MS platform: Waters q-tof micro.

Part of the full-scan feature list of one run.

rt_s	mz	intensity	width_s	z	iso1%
451	871.757	9.2e3	14	-	-
451	885.767	3.5e3	7	-	-
451	807.725	3.4e3	6	-	-
452	875.710	6.2e3	6	1	56
452	900.709	2.3e3	4	-	-
452	849.695	5.3e3	4	1	64
452	709.533	2.4e3	1	-	-
452	806.723	5.9e3	5	-	-
452	846.742	5.6e3	6	-	-
452	688.598	2.5e3	3	1	46
452	811.679	2.5e3	3	1	56
452	801.632	2.2e3	3	1	48
452	721.501	2.6e3	2	1	44
452	963.806	2.6e3	7	-	-
452	808.730	2.2e3	4	-	-
452	801.644	1.5e3	3	-	-
452	979.763	1.4e3	3	-	-
452	785.663	3.9e3	3	1	53
453	928.743	2.9e3	3	1	41
453	1060.856	1.7e3	4	-	-
453	780.708	8.6e3	3	1	48
453	888.776	3.9e3	2	1	53
453	847.745	2.5e3	2	-	-
453	873.765	2.3e3	5	-	-
453	693.552	1.6e3	1	-	-
453	901.726	6.1e3	7	1	66
453	918.711	2.0e3	2	-	-
453	953.763	1.8e3	2	-	-
453	1032.836	1.2e4	2	1	65
453	927.740	4.8e3	4	-	-
453	950.825	1.7e3	2	1	63
453	759.644	1.6e3	1	1	56
454	754.691	4.7e3	2	1	40
454	338.342	3.7e3	36	1	34
454	1004.793	2.7e3	2	-	-
454	823.685	1.8e3	2	-	-
454	908.764	1.8e3	5	-	-
454	1061.878	1.5e3	1	-	-
454	985.823	3.0e3	2	1	26
454	790.561	2.0e3	3	-	-
